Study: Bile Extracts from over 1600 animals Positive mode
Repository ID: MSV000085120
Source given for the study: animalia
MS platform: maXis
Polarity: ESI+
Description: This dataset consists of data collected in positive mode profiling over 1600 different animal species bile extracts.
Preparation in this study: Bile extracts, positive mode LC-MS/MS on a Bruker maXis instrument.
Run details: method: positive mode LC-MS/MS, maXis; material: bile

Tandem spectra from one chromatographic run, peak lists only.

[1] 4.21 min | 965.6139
mz,intensity
464.282,100
465.285,32
412.284,24
430.298,16
482.292,12
337.250,10
466.291,9
500.302,9
413.291,6
448.298,6

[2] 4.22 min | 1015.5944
mz,intensity
464.282,100
462.265,40
465.283,29
482.291,21
500.302,18
480.276,17
522.286,17
463.268,10
498.287,9
466.285,9

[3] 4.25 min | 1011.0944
mz,intensity
500.302,100
464.281,99
522.285,69
482.293,50
465.283,31
501.305,29
523.288,22
999.606,18
483.295,16
1000.611,12

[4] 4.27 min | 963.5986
mz,intensity
464.291,100
446.288,40
465.294,28
353.246,12
428.278,11
447.293,11
482.292,8
335.237,7
466.292,7
500.305,6

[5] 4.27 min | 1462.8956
mz,intensity
464.296,100
500.304,48
465.302,31
963.601,26
482.290,16
501.305,15
964.605,15
999.604,14
1000.622,9
965.608,7

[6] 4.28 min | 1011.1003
mz,intensity
464.281,100
500.303,88
522.284,68
482.289,52
501.305,30
465.286,29
523.288,24
999.605,17
483.297,14
1000.606,9

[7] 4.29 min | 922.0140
mz,intensity
922.013,100
464.285,15
465.290,3
789.986,3
464.233,3
482.305,2
565.976,2
482.275,1
501.285,1
405.196,1

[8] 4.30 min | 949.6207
mz,intensity
464.281,100
465.284,29
482.291,11
466.284,8
500.303,7
339.267,6

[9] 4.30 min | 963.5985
mz,intensity
464.289,100
446.289,35
465.290,26
353.245,15
428.279,11
447.290,10
482.294,9
466.295,8
371.257,5
335.236,5

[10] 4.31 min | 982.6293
mz,intensity
464.282,100
465.284,29
482.292,23
500.301,17
466.283,11
483.300,7
339.267,5
501.303,5

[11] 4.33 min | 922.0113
mz,intensity
922.013,100
464.286,18
403.162,14
404.173,5
465.272,4
385.154,3
466.288,2
386.165,2
482.292,2
339.262,2

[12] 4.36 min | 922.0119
mz,intensity
922.013,100
464.285,17
403.164,4
465.280,4
677.981,3
789.973,3
466.273,2
565.950,2
839.575,2
464.206,2
